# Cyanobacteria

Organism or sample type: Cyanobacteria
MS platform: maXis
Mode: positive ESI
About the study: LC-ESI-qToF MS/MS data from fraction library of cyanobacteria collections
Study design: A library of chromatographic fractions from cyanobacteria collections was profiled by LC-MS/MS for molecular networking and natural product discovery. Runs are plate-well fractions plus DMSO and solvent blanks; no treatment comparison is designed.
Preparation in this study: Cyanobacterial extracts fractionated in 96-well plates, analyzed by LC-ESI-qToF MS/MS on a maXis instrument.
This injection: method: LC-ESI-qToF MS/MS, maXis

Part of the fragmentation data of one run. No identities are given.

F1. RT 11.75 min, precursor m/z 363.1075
90.9746 | 4%; 91.9764 | 4%; 133.0610 | 4%; 157.0004 | 4%; 158.9621 | 71%; 159.9633 | 4%; 160.9643 | 7%; 208.2590 | 4%; 226.9511 | 100%; 227.0041 | 5%; 227.9621 | 8%; 234.2942 | 4%; 252.8769 | 12%; 261.0259 | 4%; 294.9241 | 5%; 305.2088 | 5%; 337.9319 | 5%; 360.2406 | 3%; 360.3367 | 5%; 360.3707 | 4%; 361.1103 | 7%; 361.1510 | 7%; 361.1946 | 10%; 361.2308 | 14%; 361.2643 | 4%

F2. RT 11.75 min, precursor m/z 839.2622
156.9829 | 6%; 158.9615 | 20%; 159.9636 | 6%; 226.9508 | 100%; 227.9598 | 6%; 228.9525 | 6%; 281.9753 | 5%; 292.9626 | 6%; 294.9342 | 11%; 299.9755 | 7%; 339.0998 | 7%; 341.0702 | 6%; 362.9277 | 36%; 363.9323 | 6%; 430.9131 | 25%; 431.9130 | 5%; 470.3694 | 6%; 494.5538 | 6%; 496.5692 | 6%; 498.9028 | 12%; 503.2478 | 10%; 546.2051 | 6%; 565.2476 | 8%; 566.8934 | 34%; 567.8904 | 12%; 572.2095 | 6%; 600.8701 | 6%; 634.8766 | 30%; 635.8882 | 6%; 658.2598 | 5%; 687.5540 | 7%; 698.4963 | 5%; 702.8665 | 25%; 705.3441 | 5%; 770.8622 | 9%; 837.5593 | 6%

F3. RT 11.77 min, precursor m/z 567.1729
158.9635 | 33%; 226.9504 | 100%; 227.9545 | 5%; 229.0910 | 4%; 265.9676 | 5%; 282.3080 | 5%; 283.2698 | 4%; 287.0161 | 4%; 294.9365 | 28%; 295.9399 | 6%; 301.2244 | 5%; 310.3507 | 4%; 311.2662 | 4%; 334.0295 | 5%; 362.9265 | 89%; 363.9312 | 13%; 368.2549 | 5%; 430.9136 | 46%; 431.9150 | 10%; 433.9188 | 5%; 492.5469 | 4%; 498.9003 | 6%; 499.9091 | 4%; 502.9434 | 4%; 509.5737 | 4%; 520.5825 | 5%; 521.5778 | 6%; 526.3591 | 5%; 529.3041 | 4%; 545.8472 | 6%; 563.3246 | 5%; 564.3074 | 8%; 564.3890 | 4%; 564.6111 | 8%; 564.6761 | 4%; 565.2977 | 7%

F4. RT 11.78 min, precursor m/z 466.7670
185.2000 | 61%; 214.2454 | 96%; 226.9594 | 82%; 265.9611 | 72%; 305.1115 | 96%; 311.9968 | 89%; 315.1644 | 79%; 322.3581 | 74%; 389.3391 | 79%; 397.1794 | 65%; 426.3464 | 70%; 437.2118 | 68%; 463.7813 | 53%; 464.2826 | 72%; 464.3773 | 63%; 464.4099 | 100%; 464.5160 | 63%; 465.2267 | 75%

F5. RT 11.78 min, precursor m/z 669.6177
158.9624 | 55%; 179.0058 | 14%; 226.9509 | 100%; 252.1308 | 16%; 256.1879 | 18%; 272.1819 | 15%; 311.2903 | 25%; 362.9245 | 24%; 364.9518 | 16%; 381.1069 | 17%; 386.2515 | 15%; 430.9105 | 47%; 460.2232 | 15%; 463.4088 | 16%; 492.5469 | 18%; 495.1735 | 15%; 498.9003 | 17%; 559.2642 | 19%; 578.9786 | 16%; 595.2402 | 15%; 597.2487 | 31%; 597.3538 | 15%; 598.3607 | 16%; 599.3660 | 15%; 605.4784 | 39%; 609.6177 | 16%; 628.2768 | 16%; 629.3074 | 15%; 630.2827 | 19%; 631.2800 | 17%; 632.2932 | 18%; 640.3192 | 17%; 640.4020 | 16%; 641.3037 | 15%; 667.3206 | 38%; 667.4181 | 21%

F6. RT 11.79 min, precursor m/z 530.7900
116.9797 | 9%; 158.9611 | 15%; 162.9419 | 9%; 164.9367 | 8%; 174.9401 | 9%; 200.9476 | 8%; 226.9508 | 100%; 336.9414 | 10%; 338.3417 | 7%; 352.3701 | 8%; 362.9211 | 31%; 398.3648 | 9%; 399.0096 | 9%; 422.8859 | 8%; 423.0782 | 8%; 427.1151 | 9%; 430.0727 | 7%; 430.9157 | 18%; 463.4050 | 13%; 495.7050 | 9%; 516.5550 | 7%; 527.2964 | 8%; 527.4133 | 9%; 528.3066 | 12%; 528.3805 | 7%; 528.5643 | 11%

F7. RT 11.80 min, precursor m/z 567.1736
133.9803 | 6%; 158.9624 | 50%; 159.9632 | 7%; 161.0169 | 7%; 169.0813 | 7%; 226.9491 | 95%; 226.9921 | 7%; 227.9545 | 7%; 268.3051 | 8%; 270.3132 | 7%; 282.3188 | 8%; 284.2946 | 7%; 294.9348 | 21%; 301.1303 | 7%; 310.3078 | 7%; 313.3153 | 6%; 362.9231 | 100%; 362.9883 | 9%; 363.9276 | 18%; 364.9091 | 7%; 396.6788 | 7%; 405.3290 | 6%; 422.1976 | 7%; 430.8394 | 9%; 430.9123 | 52%; 431.9307 | 8%; 432.9152 | 13%; 439.2391 | 8%; 466.5052 | 8%; 468.5230 | 7%; 496.3107 | 7%; 520.5720 | 7%; 563.8333 | 8%; 564.2998 | 12%; 565.4834 | 10%; 565.5685 | 7%

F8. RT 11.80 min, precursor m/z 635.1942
123.1512 | 9%; 158.9632 | 84%; 226.9504 | 100%; 230.9856 | 10%; 256.2636 | 9%; 274.1938 | 9%; 294.9350 | 19%; 309.1137 | 9%; 317.1802 | 12%; 362.9242 | 67%; 363.9279 | 18%; 364.1569 | 9%; 400.0465 | 9%; 412.0102 | 8%; 430.9121 | 74%; 431.9148 | 10%; 441.4563 | 10%; 482.5222 | 8%; 498.9021 | 18%; 500.9137 | 9%; 507.1677 | 12%; 510.5789 | 9%; 533.3709 | 9%; 548.3589 | 10%; 558.5443 | 8%; 561.2707 | 8%; 569.3008 | 22%; 576.2847 | 8%; 598.2960 | 8%; 599.3916 | 9%; 599.8691 | 8%; 632.3342 | 9%; 632.4820 | 11%; 633.2501 | 8%; 633.4185 | 17%; 633.5055 | 8%

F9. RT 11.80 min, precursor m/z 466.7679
107.9624 | 65%; 129.9824 | 54%; 132.9643 | 55%; 158.9607 | 59%; 184.8909 | 59%; 186.1132 | 55%; 206.0591 | 66%; 210.0685 | 58%; 216.9267 | 63%; 226.9541 | 58%; 242.2814 | 54%; 242.7719 | 51%; 260.1227 | 73%; 260.9062 | 80%; 265.9590 | 41%; 270.3067 | 51%; 275.1634 | 49%; 277.2500 | 62%; 282.3255 | 100%; 311.3391 | 61%; 325.0314 | 78%; 383.1868 | 65%; 398.2457 | 49%; 401.8633 | 51%; 430.2985 | 49%; 454.4901 | 76%; 463.7798 | 70%; 464.2408 | 42%; 464.2947 | 54%; 464.5304 | 52%; 465.2307 | 59%

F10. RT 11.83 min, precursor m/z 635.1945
122.0914 | 8%; 158.9619 | 48%; 179.0692 | 10%; 226.9499 | 100%; 282.3156 | 9%; 284.2949 | 7%; 287.0256 | 10%; 311.9223 | 8%; 324.2499 | 9%; 362.9235 | 57%; 363.9291 | 23%; 373.1808 | 11%; 422.8890 | 8%; 430.9127 | 79%; 431.9112 | 15%; 432.9183 | 9%; 434.1167 | 7%; 450.9721 | 9%; 464.5349 | 8%; 471.0936 | 8%; 498.9024 | 16%; 499.9258 | 9%; 510.5855 | 9%; 532.5351 | 9%; 536.5789 | 8%; 558.5526 | 8%; 561.2803 | 9%; 566.8931 | 13%; 568.9097 | 10%; 631.4324 | 8%; 631.4780 | 8%; 632.4951 | 8%; 633.3138 | 8%; 633.4288 | 18%; 633.5859 | 9%; 633.6377 | 8%

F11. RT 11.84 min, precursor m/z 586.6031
163.1448 | 18%; 216.9268 | 17%; 226.9462 | 41%; 252.8764 | 14%; 311.9230 | 12%; 344.8279 | 17%; 362.9310 | 16%; 423.2410 | 14%; 459.2835 | 15%; 521.2741 | 19%; 538.0132 | 15%; 541.4200 | 26%; 548.3391 | 62%; 549.3353 | 28%; 550.3372 | 32%; 553.3803 | 14%; 568.6250 | 14%; 569.5031 | 17%; 571.9655 | 15%; 581.0618 | 16%; 583.4154 | 19%; 583.5153 | 15%; 583.6259 | 14%; 584.1740 | 23%; 584.3176 | 100%; 584.3828 | 16%; 584.4540 | 11%

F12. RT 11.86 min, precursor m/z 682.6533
139.0294 | 42%; 158.9647 | 64%; 211.0675 | 42%; 226.9520 | 100%; 229.2259 | 38%; 232.8947 | 33%; 271.9776 | 36%; 297.2785 | 40%; 310.8547 | 38%; 362.9238 | 33%; 376.3430 | 35%; 383.1361 | 43%; 410.8518 | 31%; 413.1013 | 35%; 420.0090 | 32%; 494.5524 | 36%; 495.2627 | 59%; 551.3204 | 35%; 574.3708 | 32%; 584.3337 | 32%; 595.8455 | 37%; 598.2424 | 38%; 610.3481 | 54%; 616.3502 | 35%; 618.8869 | 32%; 629.6450 | 39%; 647.3171 | 34%; 648.5428 | 30%; 650.9266 | 34%; 657.2366 | 31%; 663.4547 | 33%; 678.3018 | 30%; 679.2867 | 39%; 679.4613 | 49%; 680.3136 | 82%; 680.6112 | 49%

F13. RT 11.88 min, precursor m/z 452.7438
188.9820 | 61%; 204.9120 | 69%; 213.9822 | 70%; 216.9203 | 53%; 221.0780 | 60%; 226.2467 | 67%; 228.2263 | 56%; 300.1050 | 53%; 301.1227 | 67%; 323.1464 | 84%; 330.8136 | 59%; 372.1695 | 67%; 383.1976 | 51%; 385.1749 | 69%; 385.3072 | 100%; 404.2072 | 64%; 450.2317 | 80%

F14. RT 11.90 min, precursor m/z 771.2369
135.0184 | 4%; 138.0875 | 4%; 146.9731 | 4%; 158.8775 | 4%; 158.9622 | 16%; 160.9635 | 4%; 200.1182 | 4%; 226.9487 | 100%; 263.1247 | 4%; 294.9398 | 4%; 313.1702 | 4%; 352.8914 | 4%; 353.1718 | 4%; 362.9235 | 26%; 363.9326 | 7%; 399.1665 | 4%; 429.1590 | 4%; 430.9135 | 53%; 432.9160 | 5%; 447.2180 | 4%; 456.8348 | 4%; 472.8992 | 5%; 478.0797 | 4%; 494.5645 | 4%; 496.9258 | 6%; 498.8987 | 57%; 500.8946 | 14%; 501.0371 | 5%; 566.8860 | 46%; 634.8801 | 29%; 635.8906 | 9%; 702.8591 | 9%; 739.4796 | 4%; 763.5667 | 4%; 768.6996 | 4%; 769.5247 | 6%

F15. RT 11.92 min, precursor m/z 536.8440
111.0940 | 25%; 162.0966 | 37%; 215.9487 | 26%; 216.9147 | 29%; 226.9498 | 43%; 229.1564 | 31%; 251.1923 | 27%; 255.2800 | 46%; 256.2665 | 31%; 265.9560 | 50%; 265.9827 | 29%; 270.3096 | 34%; 282.3251 | 28%; 284.3027 | 25%; 286.3041 | 29%; 290.8028 | 31%; 310.3354 | 25%; 336.9257 | 48%; 356.2563 | 26%; 382.8047 | 34%; 404.9060 | 36%; 421.1388 | 33%; 452.4853 | 27%; 456.3154 | 32%; 457.3148 | 26%; 471.8013 | 25%; 472.8088 | 25%; 489.8021 | 57%; 496.9974 | 25%; 505.2957 | 25%; 529.8652 | 25%; 531.9053 | 25%; 533.3230 | 32%; 533.5586 | 27%; 534.3254 | 26%; 534.5741 | 100%

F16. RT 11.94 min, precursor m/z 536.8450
110.0627 | 27%; 132.9869 | 35%; 200.9507 | 31%; 226.9461 | 100%; 228.9544 | 28%; 232.1266 | 27%; 265.9643 | 51%; 266.2778 | 26%; 284.2934 | 69%; 285.2939 | 26%; 294.2431 | 29%; 318.7878 | 25%; 336.8010 | 26%; 376.8210 | 38%; 399.1308 | 26%; 404.9246 | 26%; 453.7864 | 43%; 469.3837 | 29%; 470.2722 | 28%; 471.7931 | 80%; 478.5284 | 27%; 482.5146 | 33%; 489.3350 | 27%; 492.5356 | 35%; 506.5707 | 25%; 511.8105 | 32%; 517.6609 | 26%; 521.3934 | 28%; 533.3835 | 39%; 533.5312 | 29%; 533.8375 | 25%; 534.3494 | 43%; 534.5671 | 98%; 534.8366 | 34%; 535.2814 | 32%; 535.3215 | 77%

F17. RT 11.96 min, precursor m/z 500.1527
90.9731 | 8%; 154.9520 | 7%; 158.9614 | 46%; 184.8831 | 10%; 199.0360 | 6%; 217.1930 | 6%; 226.9493 | 100%; 227.9522 | 8%; 228.9491 | 17%; 252.8871 | 11%; 265.9637 | 8%; 294.9454 | 9%; 312.3222 | 6%; 322.9033 | 7%; 362.9230 | 35%; 364.9500 | 7%; 430.9108 | 8%; 431.9106 | 5%; 458.9404 | 6%; 468.7890 | 6%; 473.1887 | 6%; 496.5657 | 11%; 497.2720 | 7%; 497.5736 | 12%

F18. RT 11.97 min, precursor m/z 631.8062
90.9711 | 7%; 122.0976 | 8%; 156.9870 | 7%; 158.9623 | 38%; 203.9076 | 10%; 226.9494 | 100%; 227.9485 | 13%; 247.1371 | 11%; 254.9014 | 7%; 261.1851 | 7%; 285.0962 | 16%; 294.9373 | 14%; 319.2308 | 7%; 320.2555 | 8%; 362.9218 | 72%; 363.9279 | 7%; 430.3549 | 9%; 430.9120 | 62%; 431.9130 | 11%; 484.4391 | 8%; 498.8911 | 21%; 517.2803 | 7%; 528.7930 | 7%; 536.6000 | 8%; 547.3326 | 8%; 563.2646 | 9%; 566.5894 | 7%; 567.4564 | 7%; 590.1069 | 7%; 595.3533 | 9%; 595.4989 | 8%; 628.0914 | 8%; 628.3657 | 6%; 629.4718 | 7%; 629.5227 | 7%

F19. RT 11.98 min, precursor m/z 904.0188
158.9652 | 38%; 226.9494 | 100%; 227.9535 | 6%; 294.9335 | 21%; 343.0186 | 7%; 351.1962 | 7%; 362.9218 | 22%; 363.9279 | 7%; 375.3351 | 6%; 387.0200 | 7%; 430.8761 | 6%; 430.9149 | 17%; 498.8981 | 15%; 499.9151 | 8%; 515.2368 | 7%; 539.2766 | 6%; 560.2438 | 7%; 566.8874 | 23%; 575.2665 | 10%; 575.3088 | 7%; 582.2042 | 7%; 582.2546 | 6%; 632.5023 | 9%; 634.8766 | 20%; 664.2263 | 6%; 699.0949 | 6%; 702.8581 | 28%; 770.8476 | 24%; 771.8358 | 6%; 804.8231 | 7%; 834.3173 | 6%; 865.5228 | 11%; 892.6373 | 6%; 900.4333 | 8%; 900.7630 | 7%; 901.7320 | 8%

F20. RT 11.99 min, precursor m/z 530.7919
120.9945 | 13%; 158.9634 | 42%; 179.0930 | 11%; 226.9505 | 100%; 228.9608 | 12%; 245.1461 | 13%; 252.8888 | 12%; 256.2571 | 11%; 280.8829 | 11%; 294.9415 | 16%; 330.2792 | 12%; 362.1924 | 11%; 362.9242 | 37%; 364.9316 | 11%; 366.9109 | 11%; 420.9146 | 11%; 430.9121 | 19%; 435.4066 | 11%; 456.2987 | 11%; 466.3159 | 12%; 475.3957 | 12%; 492.3952 | 12%; 492.4349 | 14%; 493.3449 | 11%; 496.3548 | 11%; 498.9648 | 14%; 528.5474 | 27%; 529.1696 | 11%

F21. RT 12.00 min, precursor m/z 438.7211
132.9872 | 67%; 145.0811 | 64%; 158.9606 | 54%; 170.0113 | 55%; 270.3098 | 58%; 282.3174 | 72%; 304.8934 | 51%; 369.2318 | 55%; 371.1531 | 100%; 371.4221 | 67%; 372.1587 | 63%; 376.2733 | 94%; 436.1210 | 61%

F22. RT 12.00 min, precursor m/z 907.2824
158.9616 | 28%; 159.9631 | 10%; 200.9498 | 10%; 226.9514 | 100%; 227.9571 | 16%; 228.9608 | 11%; 265.9699 | 11%; 279.0252 | 11%; 284.2678 | 11%; 294.9402 | 19%; 362.9248 | 68%; 364.8594 | 10%; 415.2392 | 14%; 430.9146 | 14%; 463.1546 | 11%; 469.9192 | 10%; 537.2192 | 15%; 538.2234 | 11%; 543.2406 | 10%; 566.8883 | 21%; 587.2243 | 21%; 587.2562 | 17%; 588.2491 | 13%; 605.9416 | 11%; 631.4849 | 10%; 632.4957 | 10%; 634.8811 | 16%; 662.2988 | 13%; 702.8564 | 31%; 733.5250 | 12%; 770.8476 | 24%; 773.6741 | 10%; 903.4537 | 11%; 903.5584 | 18%; 904.5802 | 12%; 905.5799 | 13%

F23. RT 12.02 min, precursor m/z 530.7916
149.1525 | 10%; 158.9667 | 9%; 159.9643 | 10%; 200.9471 | 17%; 202.1053 | 13%; 226.9508 | 100%; 226.9932 | 12%; 227.9464 | 18%; 265.9572 | 10%; 280.8664 | 9%; 287.1570 | 10%; 294.9610 | 12%; 304.2286 | 11%; 327.7563 | 10%; 329.8922 | 11%; 345.2122 | 9%; 346.6667 | 11%; 362.9263 | 29%; 374.0268 | 11%; 400.4606 | 9%; 416.9442 | 11%; 430.9116 | 16%; 451.0270 | 10%; 463.2663 | 13%; 469.3719 | 12%; 474.0824 | 11%; 508.7508 | 9%; 526.8291 | 21%; 527.4276 | 9%; 528.5465 | 19%

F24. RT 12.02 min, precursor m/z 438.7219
141.0402 | 59%; 158.9657 | 51%; 170.2034 | 94%; 174.1102 | 68%; 198.1141 | 62%; 200.0259 | 70%; 302.0184 | 58%; 302.2190 | 55%; 359.1395 | 84%; 371.1655 | 100%; 398.1783 | 54%; 433.9467 | 57%; 436.1029 | 59%

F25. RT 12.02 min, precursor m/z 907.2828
158.9633 | 18%; 162.0639 | 9%; 226.9512 | 100%; 227.9539 | 12%; 231.1429 | 7%; 294.9439 | 7%; 362.9235 | 36%; 363.9359 | 7%; 417.9605 | 7%; 430.9088 | 21%; 430.9492 | 7%; 433.9301 | 7%; 492.2411 | 7%; 498.8989 | 23%; 532.2641 | 7%; 535.4000 | 7%; 556.2429 | 7%; 559.2261 | 8%; 563.2713 | 8%; 566.8823 | 8%; 572.2638 | 9%; 582.8473 | 7%; 587.2305 | 10%; 589.9059 | 8%; 591.2673 | 17%; 617.2597 | 8%; 622.3471 | 7%; 631.2622 | 10%; 632.2654 | 9%; 634.8792 | 19%; 702.8606 | 12%; 770.8516 | 19%; 838.8380 | 11%; 865.5203 | 16%; 903.5725 | 10%; 904.5712 | 20%

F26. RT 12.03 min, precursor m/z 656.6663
105.0711 | 38%; 158.0614 | 29%; 158.9682 | 36%; 184.8937 | 30%; 200.9486 | 31%; 226.9507 | 100%; 263.2223 | 26%; 273.2195 | 28%; 280.8931 | 30%; 319.8685 | 27%; 329.2096 | 28%; 344.3071 | 30%; 352.8923 | 26%; 364.9319 | 26%; 377.2314 | 29%; 398.8297 | 25%; 401.9312 | 26%; 487.3355 | 27%; 517.8841 | 28%; 519.2661 | 29%; 558.5490 | 23%; 566.4871 | 34%; 597.2259 | 30%; 612.3655 | 28%; 619.2486 | 28%; 620.3651 | 82%; 620.9183 | 40%; 621.3614 | 75%; 622.3519 | 75%; 622.8535 | 43%; 624.3690 | 29%; 632.7296 | 33%; 652.9336 | 35%; 653.5388 | 49%; 653.6798 | 24%; 654.5819 | 33%

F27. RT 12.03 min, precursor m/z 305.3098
158.1164 | 100%; 236.1307 | 82%; 236.9049 | 75%; 237.0581 | 93%; 260.0264 | 67%; 280.0334 | 62%; 303.0913 | 63%; 303.1387 | 83%

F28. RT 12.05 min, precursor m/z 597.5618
139.1163 | 24%; 154.1017 | 28%; 158.9617 | 59%; 200.9501 | 26%; 226.9486 | 100%; 227.9597 | 26%; 256.2672 | 32%; 272.1847 | 24%; 282.3191 | 35%; 294.9363 | 42%; 312.3209 | 25%; 313.2945 | 23%; 340.3535 | 23%; 353.1094 | 28%; 362.9230 | 89%; 362.9811 | 25%; 428.2130 | 23%; 430.9134 | 27%; 445.1979 | 44%; 460.2332 | 24%; 470.2159 | 33%; 471.2131 | 22%; 497.1974 | 25%; 498.8957 | 32%; 533.2570 | 31%; 533.2920 | 23%; 554.0399 | 29%; 558.5582 | 33%; 561.2876 | 45%; 562.2878 | 54%; 569.2593 | 38%; 570.2695 | 27%; 576.4525 | 23%; 594.6568 | 29%; 595.3772 | 49%; 595.7393 | 24%

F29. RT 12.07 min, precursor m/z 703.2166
109.0797 | 5%; 158.9592 | 15%; 165.1332 | 6%; 190.9599 | 5%; 199.1489 | 6%; 226.9493 | 94%; 259.2442 | 5%; 287.2358 | 7%; 288.2912 | 5%; 294.9371 | 11%; 299.1174 | 5%; 345.0164 | 6%; 362.9247 | 40%; 430.9138 | 100%; 431.9147 | 15%; 432.9163 | 6%; 469.9154 | 8%; 498.9015 | 31%; 499.9117 | 7%; 500.9074 | 7%; 566.8876 | 34%; 567.8931 | 6%; 629.3021 | 8%; 633.3306 | 6%; 634.8815 | 11%; 669.4698 | 8%; 670.0001 | 5%; 690.8226 | 5%; 698.9772 | 7%; 699.6370 | 6%; 699.9987 | 7%; 700.2498 | 6%; 700.4818 | 5%; 701.2590 | 6%; 701.3969 | 14%; 701.5157 | 7%

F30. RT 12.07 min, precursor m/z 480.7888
226.9649 | 100%; 242.9270 | 82%; 243.9391 | 82%; 254.2909 | 60%; 256.3020 | 65%; 284.3251 | 60%; 342.0146 | 77%; 417.2369 | 73%; 441.3039 | 42%; 465.5176 | 62%; 477.4710 | 42%; 477.4996 | 60%; 478.4895 | 60%

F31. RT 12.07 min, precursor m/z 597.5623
107.9666 | 21%; 158.9630 | 35%; 226.9508 | 96%; 255.2805 | 23%; 256.2650 | 23%; 294.9406 | 34%; 299.1174 | 21%; 312.3253 | 35%; 324.8953 | 21%; 325.0746 | 18%; 326.8996 | 23%; 344.1891 | 18%; 362.9245 | 24%; 380.9002 | 22%; 430.9181 | 24%; 481.1995 | 21%; 499.8903 | 19%; 510.2184 | 24%; 520.5593 | 21%; 529.8067 | 24%; 532.2505 | 18%; 533.2637 | 19%; 534.2953 | 19%; 535.2570 | 26%; 546.2580 | 22%; 551.2440 | 22%; 559.3044 | 20%; 559.5690 | 21%; 561.2918 | 53%; 562.2900 | 58%; 566.8757 | 23%; 569.2611 | 35%; 570.2278 | 27%; 572.2634 | 19%; 594.2448 | 20%; 595.3827 | 100%

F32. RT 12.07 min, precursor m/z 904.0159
158.9640 | 24%; 197.1631 | 8%; 226.9491 | 100%; 228.9581 | 9%; 244.9595 | 8%; 294.9358 | 8%; 321.0619 | 8%; 362.9224 | 22%; 363.9293 | 23%; 425.1324 | 10%; 430.9172 | 23%; 448.2341 | 9%; 485.2252 | 8%; 498.9043 | 10%; 566.8890 | 19%; 575.2669 | 8%; 577.2849 | 11%; 587.2322 | 16%; 588.2432 | 14%; 591.2634 | 11%; 598.8465 | 8%; 622.2729 | 11%; 624.2972 | 8%; 632.5297 | 8%; 634.8736 | 18%; 661.3055 | 15%; 662.3074 | 11%; 702.8611 | 28%; 703.8799 | 11%; 770.8495 | 18%; 771.8649 | 9%; 817.4178 | 7%; 838.8357 | 9%; 865.5216 | 13%; 901.5828 | 13%; 902.3271 | 8%

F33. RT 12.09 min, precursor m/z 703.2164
108.0802 | 4%; 132.9894 | 4%; 158.9622 | 27%; 212.2484 | 5%; 226.9504 | 72%; 228.0875 | 4%; 229.0842 | 5%; 294.9431 | 5%; 362.9258 | 51%; 363.0032 | 6%; 363.9247 | 5%; 383.1592 | 5%; 425.0476 | 4%; 430.9118 | 100%; 431.9155 | 20%; 432.9136 | 9%; 497.3393 | 4%; 498.8983 | 30%; 499.9087 | 5%; 536.9562 | 5%; 566.8915 | 22%; 567.8903 | 5%; 630.3138 | 5%; 631.4896 | 8%; 634.8746 | 12%; 635.8845 | 8%; 656.2593 | 5%; 666.2726 | 7%; 669.4708 | 8%; 670.3031 | 5%; 698.9859 | 7%; 699.4802 | 12%; 699.9865 | 6%; 701.3809 | 9%; 701.5231 | 7%; 701.7089 | 5%

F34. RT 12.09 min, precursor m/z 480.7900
141.9679 | 42%; 159.0885 | 45%; 177.1968 | 41%; 206.8795 | 63%; 226.2561 | 50%; 228.2808 | 58%; 242.2852 | 39%; 256.2645 | 100%; 257.1433 | 38%; 278.8922 | 38%; 329.6751 | 49%; 411.1177 | 59%; 438.4718 | 43%; 441.2951 | 76%; 477.4716 | 41%; 478.0239 | 46%; 478.2703 | 46%; 478.3556 | 27%; 478.5315 | 32%

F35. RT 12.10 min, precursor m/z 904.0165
158.9610 | 16%; 172.9922 | 7%; 226.9493 | 100%; 269.9893 | 7%; 352.8882 | 12%; 362.9253 | 23%; 396.4130 | 12%; 430.9108 | 22%; 430.9629 | 8%; 465.2165 | 9%; 498.0051 | 8%; 498.9069 | 14%; 531.2385 | 7%; 548.2886 | 6%; 559.2375 | 9%; 566.8883 | 18%; 576.2689 | 9%; 581.2098 | 7%; 583.9040 | 7%; 590.2667 | 11%; 591.2601 | 26%; 606.2629 | 8%; 631.4894 | 9%; 634.8722 | 33%; 635.8985 | 9%; 661.2985 | 14%; 695.4210 | 6%; 699.7829 | 7%; 702.8583 | 13%; 770.8494 | 36%; 772.8495 | 8%; 779.7294 | 8%; 800.7434 | 7%; 838.8413 | 12%; 900.6232 | 6%; 900.6649 | 8%

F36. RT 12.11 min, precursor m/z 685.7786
122.1044 | 21%; 137.8447 | 20%; 178.0454 | 20%; 185.1371 | 20%; 216.9236 | 24%; 226.9490 | 48%; 227.9577 | 21%; 243.1096 | 18%; 243.9387 | 24%; 251.0032 | 23%; 254.2828 | 23%; 265.9548 | 26%; 275.1532 | 23%; 282.2751 | 20%; 306.8785 | 19%; 323.1791 | 20%; 362.9284 | 57%; 371.8899 | 21%; 383.1475 | 20%; 417.8665 | 23%; 430.9091 | 32%; 431.9217 | 19%; 440.0272 | 25%; 464.5471 | 27%; 538.3218 | 18%; 554.2028 | 18%; 566.8809 | 24%; 619.2726 | 19%; 627.7487 | 23%; 637.2866 | 22%; 682.3375 | 23%; 682.6431 | 18%; 683.4341 | 100%; 683.4937 | 20%

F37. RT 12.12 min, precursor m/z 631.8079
75.0338 | 7%; 90.9808 | 8%; 122.0941 | 23%; 123.0892 | 7%; 124.0891 | 7%; 135.1111 | 6%; 158.9610 | 53%; 169.2001 | 7%; 195.0970 | 6%; 226.9497 | 84%; 233.2013 | 7%; 242.9173 | 7%; 277.1338 | 12%; 285.1002 | 7%; 294.9349 | 16%; 304.1970 | 6%; 346.2440 | 6%; 350.2170 | 7%; 354.1381 | 8%; 357.0080 | 7%; 362.9252 | 100%; 363.0372 | 7%; 375.2588 | 7%; 407.1293 | 7%; 430.9125 | 39%; 431.9300 | 6%; 482.5414 | 7%; 498.8969 | 11%; 501.3809 | 7%; 530.5229 | 9%; 566.8938 | 10%; 621.6814 | 7%; 628.6438 | 8%; 629.4800 | 31%; 629.5715 | 10%; 629.9042 | 7%

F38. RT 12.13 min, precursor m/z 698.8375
158.9615 | 17%; 193.0274 | 7%; 226.9499 | 100%; 242.9204 | 6%; 294.9349 | 11%; 311.2939 | 7%; 330.1376 | 6%; 362.9236 | 22%; 386.8604 | 5%; 430.9113 | 60%; 491.5785 | 6%; 493.9239 | 5%; 498.8948 | 9%; 549.9810 | 5%; 550.2797 | 6%; 566.8906 | 12%; 567.8880 | 6%; 576.4847 | 6%; 577.8423 | 5%; 629.3900 | 5%; 629.5147 | 9%; 631.4703 | 10%; 632.5205 | 6%; 634.8802 | 10%; 658.9818 | 6%; 663.2486 | 6%; 663.2845 | 7%; 669.4575 | 7%; 688.7939 | 6%; 695.6005 | 5%; 696.2913 | 8%; 696.6406 | 13%; 697.1955 | 6%; 697.2323 | 8%

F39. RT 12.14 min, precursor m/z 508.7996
102.0901 | 13%; 118.0210 | 17%; 199.0962 | 18%; 219.1682 | 13%; 226.9474 | 42%; 227.9531 | 13%; 242.2819 | 15%; 256.2606 | 100%; 257.2631 | 14%; 270.3117 | 19%; 271.3157 | 13%; 274.2660 | 13%; 280.8960 | 14%; 284.2916 | 73%; 285.2914 | 31%; 298.3065 | 14%; 304.8974 | 15%; 306.8958 | 16%; 315.2550 | 15%; 340.3527 | 21%; 354.4110 | 13%; 355.9785 | 13%; 360.0860 | 12%; 362.9727 | 13%; 366.3734 | 12%; 439.1417 | 15%; 439.1765 | 16%; 440.1617 | 15%; 441.3198 | 18%; 442.1248 | 14%; 451.7872 | 14%; 471.3217 | 14%; 489.8223 | 12%; 493.5656 | 12%; 506.5281 | 13%; 506.5674 | 24%

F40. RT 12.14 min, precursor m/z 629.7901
122.0995 | 30%; 158.9650 | 25%; 160.1115 | 27%; 185.0774 | 34%; 206.1216 | 24%; 214.1571 | 35%; 222.2157 | 25%; 226.9492 | 100%; 293.2646 | 28%; 312.3049 | 24%; 317.2153 | 25%; 333.1559 | 31%; 336.2647 | 35%; 345.2450 | 27%; 346.2513 | 27%; 362.9289 | 73%; 373.2416 | 25%; 376.2460 | 29%; 422.8842 | 27%; 430.9110 | 80%; 439.3345 | 25%; 475.2131 | 33%; 491.1196 | 35%; 509.5397 | 25%; 523.0035 | 30%; 529.5080 | 27%; 560.5018 | 26%; 564.1870 | 23%; 573.7170 | 27%; 587.4333 | 26%; 592.3723 | 25%; 595.3592 | 26%; 595.8594 | 27%; 626.4617 | 28%; 627.3557 | 24%; 627.9479 | 23%
